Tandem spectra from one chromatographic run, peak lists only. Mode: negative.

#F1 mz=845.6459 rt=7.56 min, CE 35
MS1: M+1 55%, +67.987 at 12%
Major, > 50 %:
181.1821 188.9188 203.1686 205.2005 333.3434 485.6695 493.5457 787.6281
Moderate, 15–50 %:
91.9558

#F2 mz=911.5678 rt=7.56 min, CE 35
Major, > 50 %:
107.8542 112.9847 330.8932 385.3323 415.9010 734.3721 775.5387 795.4639
Moderate, 15–50 %:
96.9595 97.0231 108.9755 120.0282 122.0604 130.8522 141.0118

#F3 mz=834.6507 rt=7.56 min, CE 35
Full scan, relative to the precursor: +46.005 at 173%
Major, > 50 %:
699.5577
Moderate, 15–50 %:
789.6064
Minor, ≤ 15 %:
108.0362 137.1555 191.9665 263.9019 502.2973 789.3016

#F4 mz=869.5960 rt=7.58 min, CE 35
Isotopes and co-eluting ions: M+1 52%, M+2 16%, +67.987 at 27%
Major, > 50 %:
112.9849 741.5894
Moderate, 15–50 %:
105.0259 156.1389 160.1558 183.9259 272.8453 335.7156 476.3540 513.1907 581.1064 611.7004 713.5538 774.8932

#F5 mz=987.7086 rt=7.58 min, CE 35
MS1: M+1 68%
Major, > 50 %:
281.2469 941.7802
Moderate, 15–50 %:
123.8994 123.9050 279.2314 293.2102 439.9536
Minor, ≤ 15 %:
106.9322

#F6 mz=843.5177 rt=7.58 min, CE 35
Major, > 50 %:
112.9849 121.0393 166.1084 190.0295 199.1007 251.0392 284.7451 360.9668 408.9893 464.3584 484.8082 499.3839 510.9635 639.9769 775.5266 793.6219
Moderate, 15–50 %:
108.0331 123.9782 136.8759

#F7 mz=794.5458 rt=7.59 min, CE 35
Major, > 50 %:
109.9904 148.9985 184.0027 221.8363 222.2782 230.9453 240.7891 250.3025 338.7935 346.1034 485.3429 643.2693 670.9888 705.2786 721.2277 748.5802 794.5460
Moderate, 15–50 %:
103.1304 112.9034 123.9458 139.9451

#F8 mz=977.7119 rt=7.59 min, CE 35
Major, > 50 %:
977.7075
Moderate, 15–50 %:
828.3832
Minor, ≤ 15 %:
121.8901 123.9633 141.1387 145.0558 175.9921 209.0538 350.9497 460.1353 464.8117 651.9412

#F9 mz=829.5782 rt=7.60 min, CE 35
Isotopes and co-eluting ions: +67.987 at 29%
Major, > 50 %:
769.6099 829.5786
Moderate, 15–50 %:
125.0964 761.5901
Minor, ≤ 15 %:
89.9680 101.0598 101.1262 117.1483 122.1047 123.9106 125.0621 168.0416 171.2129 215.0269 253.2147 291.6796 406.9892 606.3911 760.7510

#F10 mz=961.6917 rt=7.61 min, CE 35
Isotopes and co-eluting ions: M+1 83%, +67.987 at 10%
Major, > 50 %:
216.2385 291.9912 370.1152 491.3690 632.8251

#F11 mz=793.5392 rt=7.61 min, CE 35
Major, > 50 %:
255.2306 681.8704 747.3978 747.5734
Moderate, 15–50 %:
103.9669 129.0081 147.9967 188.2136 223.1147 223.2543 224.7939 229.1188 249.2339 305.2133 349.2491 377.1796

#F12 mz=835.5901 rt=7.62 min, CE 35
Major, > 50 %:
699.5577
Moderate, 15–50 %:
789.6083
Minor, ≤ 15 %:
123.9218 157.9545 372.0095 446.4954 789.4491

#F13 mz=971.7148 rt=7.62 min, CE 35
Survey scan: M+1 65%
Major, > 50 %:
129.9757 139.8906 151.1870 159.1958 208.8780 220.7646 233.0297 271.7558 279.2312 287.1621 325.0642 420.1383 458.9658
Moderate, 15–50 %:
114.9249 115.0713

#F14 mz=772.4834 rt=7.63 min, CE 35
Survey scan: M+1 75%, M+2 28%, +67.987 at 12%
Major, > 50 %:
462.2842 595.3830 727.4797
Moderate, 15–50 %:
100.9329 111.0808 173.0807 279.2311 281.2467 463.2865 509.3464 511.3614 594.3804
Minor, ≤ 15 %:
90.0989 103.9858 116.9199 158.9742 211.8940 215.0181 229.1070 245.1218 246.8553 247.1165 441.8980 490.3288 504.4920 507.6938 513.3262 714.7440

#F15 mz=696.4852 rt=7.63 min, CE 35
Major, > 50 %:
100.9329 158.9745
Moderate, 15–50 %:
115.9198 141.1783 365.1930 557.7777
Minor, ≤ 15 %:
116.9030 126.0477 154.1042

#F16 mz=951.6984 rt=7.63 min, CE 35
Major, > 50 %:
951.6913
Moderate, 15–50 %:
118.9741 129.1557 133.0528 155.9718 165.9726 185.0589 218.9752 226.0526 228.8822 388.1831 543.3289 564.0624 702.3484 702.7612 717.7571 755.6088

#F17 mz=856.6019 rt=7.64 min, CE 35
Major, > 50 %:
236.1354 250.7264 279.2317 281.2469 288.3288 379.0300 404.1918 436.5333 722.5350 740.6858 788.6115 856.6059
Moderate, 15–50 %:
100.9822 109.1144 109.8882 121.1408 150.8978

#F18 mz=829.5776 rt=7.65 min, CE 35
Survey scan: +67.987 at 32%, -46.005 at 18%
Major, > 50 %:
829.5782
Moderate, 15–50 %:
125.0963 281.2471 761.5900 769.6119
Minor, ≤ 15 %:
89.9935 93.9998 100.9092 107.1464 178.8874 186.9125 187.0964 225.0540 253.2157 261.1317 306.1623 355.2697 467.7290 541.6642 675.8300 679.5922

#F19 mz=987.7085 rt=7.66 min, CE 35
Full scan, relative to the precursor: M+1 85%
Major, > 50 %:
281.2467 922.6899 941.7843
Moderate, 15–50 %:
102.0666 103.9664 132.9463 134.0987 138.0491 265.8112 439.2566 518.3690 530.1237 916.8050

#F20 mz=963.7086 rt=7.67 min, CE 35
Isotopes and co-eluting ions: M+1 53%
Major, > 50 %:
126.1557 156.1594 164.1290 227.2292 288.3349 433.1221 596.3532 661.7664 841.5483

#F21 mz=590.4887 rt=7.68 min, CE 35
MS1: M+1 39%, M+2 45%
Major, > 50 %:
141.8696 386.3439 425.0116 554.5118

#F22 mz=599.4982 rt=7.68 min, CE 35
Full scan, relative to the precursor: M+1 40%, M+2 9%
Major, > 50 %:
463.2720 553.3214
Moderate, 15–50 %:
94.1123 244.7905 257.0811 415.7101 519.0952 529.9744
Minor, ≤ 15 %:
194.0747 203.7983 256.1255

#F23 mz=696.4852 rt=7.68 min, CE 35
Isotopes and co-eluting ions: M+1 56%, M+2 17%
Major, > 50 %:
100.9329 158.9745
Moderate, 15–50 %:
115.9199
Minor, ≤ 15 %:
99.9250

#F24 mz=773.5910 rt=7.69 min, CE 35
Major, > 50 %:
595.3829 727.4801
Moderate, 15–50 %:
281.2472 462.2845 463.2869 594.3804 773.5899
Minor, ≤ 15 %:
85.8911 93.8825 100.9329 138.9239 139.8269 158.9745 238.7824 375.2373 470.8260 630.9474

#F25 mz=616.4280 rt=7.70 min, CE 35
Major, > 50 %:
480.2947 570.3442
Moderate, 15–50 %:
78.9182
Minor, ≤ 15 %:
92.9916 102.9823 105.8816 107.1223 141.1811 143.8579 209.9403 259.8329 375.2373 454.9586 462.2843 552.3345 554.3129

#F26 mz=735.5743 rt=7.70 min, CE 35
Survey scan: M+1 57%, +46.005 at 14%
Major, > 50 %:
125.0963 255.2314 499.3612 735.5754
Moderate, 15–50 %:
104.9485 106.1289 121.0194 127.1329 144.0733 144.1008 182.9509 187.0966 242.3033 243.1234 329.1955 497.3439 599.4873 619.9888 649.6506
Minor, ≤ 15 %:
93.8989 103.0119

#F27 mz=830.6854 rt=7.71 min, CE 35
Major, > 50 %:
279.2310 770.5664
Moderate, 15–50 %:
221.1531 236.1037 283.2624 293.1741
Minor, ≤ 15 %:
125.0964 169.0885 180.0349 188.0544 220.1457 245.2783 253.2162 281.2466 508.3387 607.4970 702.1890 751.2994 769.4342

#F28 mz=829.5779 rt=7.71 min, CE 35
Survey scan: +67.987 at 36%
Major, > 50 %:
829.5796
Moderate, 15–50 %:
125.0962 727.8969 769.6107
Minor, ≤ 15 %:
92.0716 96.1008 111.0313 115.9820 123.8780 248.8738 253.2156 270.8603 585.5468 717.2251

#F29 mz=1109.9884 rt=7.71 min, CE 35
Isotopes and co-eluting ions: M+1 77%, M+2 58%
Major, > 50 %:
572.4788
Minor, ≤ 15 %:
113.8756 118.9468 118.9886 121.0965 136.0657 150.1928 155.8557 173.0107 236.0872 277.2997 412.0789 535.4977 665.7567 726.3359 883.2563 1052.8386

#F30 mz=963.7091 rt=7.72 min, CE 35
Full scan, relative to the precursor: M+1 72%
Major, > 50 %:
111.9762 119.9901 175.8442 198.0490 245.0800 366.6776 388.8569 462.7161 611.5074 615.1198 784.9845

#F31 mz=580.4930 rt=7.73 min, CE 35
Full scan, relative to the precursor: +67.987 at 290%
Major, > 50 %:
504.4765
Moderate, 15–50 %:
110.0829 178.2039 244.2076 312.0837 423.8783 431.1790

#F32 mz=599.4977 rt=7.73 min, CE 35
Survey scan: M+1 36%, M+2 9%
Major, > 50 %:
463.2720
Moderate, 15–50 %:
83.9355 109.0044 124.0105 133.0772 170.0961 196.8893 211.2696 241.9466 242.8571 506.4446 553.3178

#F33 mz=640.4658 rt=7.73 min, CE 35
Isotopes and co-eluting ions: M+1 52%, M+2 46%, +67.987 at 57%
Major, > 50 %:
102.9561 173.4065
Minor, ≤ 15 %:
82.6520 89.5585 89.7484 124.0205 141.3489 200.3244 226.5176 341.4721 356.2854

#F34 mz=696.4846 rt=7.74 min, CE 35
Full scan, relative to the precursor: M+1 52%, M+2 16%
Major, > 50 %:
100.9329 115.9199 158.9745
Minor, ≤ 15 %:
116.9277

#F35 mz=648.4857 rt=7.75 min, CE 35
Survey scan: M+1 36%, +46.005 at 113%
Major, > 50 %:
110.9751
Minor, ≤ 15 %:
112.0613 145.8276 227.1249 260.2077 276.7229 369.0131 373.3082 465.1093 480.2939 565.0446

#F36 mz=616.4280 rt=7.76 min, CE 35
Major, > 50 %:
480.2949 570.3442
Moderate, 15–50 %:
78.9182
Minor, ≤ 15 %:
210.8560 250.7159 375.2369 462.2836 554.3138 583.8155

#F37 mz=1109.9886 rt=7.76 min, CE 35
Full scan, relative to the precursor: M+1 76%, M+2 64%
Major, > 50 %:
572.4790
Minor, ≤ 15 %:
124.0106 126.9105 294.8614 295.9876 314.7676 411.1256 527.4255 624.2286 643.0356 645.7054 704.9236 990.9184

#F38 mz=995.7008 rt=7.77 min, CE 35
Major, > 50 %:
108.0744 108.0787 110.0520 121.0320 124.9578 160.8525 198.2337 632.2178 674.2703
Moderate, 15–50 %:
109.9608

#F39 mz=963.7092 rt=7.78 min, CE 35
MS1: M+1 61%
Major, > 50 %:
236.1915 279.2288 281.2464 293.2108 322.8325 329.9326 440.9557 620.2040
Moderate, 15–50 %:
102.9568 103.8481 105.8545 114.8623 150.1510 152.8698 157.8010 163.1428

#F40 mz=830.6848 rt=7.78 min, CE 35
Major, > 50 %:
221.1534 236.1038 279.2315 293.1743 770.5674
Moderate, 15–50 %:
125.0966 220.1459 252.2012 281.2478 283.2623 319.3037 363.7037 410.9724 534.7935 562.3621 641.7748 762.5923
Minor, ≤ 15 %:
90.9362 90.9906 92.0360 146.9095

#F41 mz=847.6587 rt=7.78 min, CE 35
Major, > 50 %:
112.9849 185.7734 199.1255 226.8907 252.8515 314.9777 333.3181 570.6805 677.7215 677.7869 815.7139 847.6630
Moderate, 15–50 %:
97.8762 111.8507 141.0832

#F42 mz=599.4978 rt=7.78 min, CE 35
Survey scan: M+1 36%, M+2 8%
Major, > 50 %:
463.2708
Moderate, 15–50 %:
93.8683 124.0996 327.2917 473.8532 553.3221

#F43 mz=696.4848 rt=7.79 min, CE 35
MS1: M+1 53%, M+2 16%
Major, > 50 %:
100.9329 115.9199 158.9745
Minor, ≤ 15 %:
116.9278

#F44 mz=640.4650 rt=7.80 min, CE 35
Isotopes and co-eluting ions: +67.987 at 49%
Major, > 50 %:
102.9563 272.6970 303.8431 329.8559 347.8415 425.4357 590.4157

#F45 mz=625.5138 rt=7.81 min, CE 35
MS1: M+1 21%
Major, > 50 %:
221.1533 293.1746 315.0609 447.1590 579.2547
Moderate, 15–50 %:
165.1084 227.1906 307.2766 330.7418 411.9363 422.8266 616.7372

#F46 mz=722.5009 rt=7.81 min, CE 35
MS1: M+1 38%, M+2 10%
Major, > 50 %:
100.9337 158.9757
Moderate, 15–50 %:
115.9209
Minor, ≤ 15 %:
83.0499 138.8213 155.8329 261.0368 359.8799 406.4605 522.7700

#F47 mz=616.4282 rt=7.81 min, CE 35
Major, > 50 %:
480.2947 570.3440
Moderate, 15–50 %:
375.2368
Minor, ≤ 15 %:
78.9182 133.1212 271.9555 313.1213 363.2474 411.3592 462.2844 511.5153 552.3330 554.3134

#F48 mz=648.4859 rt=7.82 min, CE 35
Major, > 50 %:
110.9750
Moderate, 15–50 %:
88.9564 106.8595 106.9396 159.0096 431.8528 480.2954 559.6107 612.3907

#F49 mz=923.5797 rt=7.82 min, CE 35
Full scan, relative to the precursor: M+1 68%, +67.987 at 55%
Major, > 50 %:
855.5908
Moderate, 15–50 %:
109.9414 125.0965 136.9325 162.8556 185.8519 187.0966 234.1604 265.8185 265.8513 363.6622 364.3864 497.8942 558.3224 716.2160 881.9979

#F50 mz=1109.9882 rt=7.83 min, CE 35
Major, > 50 %:
157.1525 195.9930 234.2982 597.8803 934.6695 1020.8059

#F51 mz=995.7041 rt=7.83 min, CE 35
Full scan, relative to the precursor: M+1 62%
Major, > 50 %:
132.8601 135.0484 197.2055 206.8870 257.2711 257.7419 439.1094 603.1436

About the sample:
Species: Homo sapiens
Instrument: Obitrap ID-X Tribrid
Clinical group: deceased body donor
Material: tibial bone
Time: 2-10 days (fresh, pre-placement)
Method: HILIC, negative ESI, metabolomics
Decomposition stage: Fresh
Title: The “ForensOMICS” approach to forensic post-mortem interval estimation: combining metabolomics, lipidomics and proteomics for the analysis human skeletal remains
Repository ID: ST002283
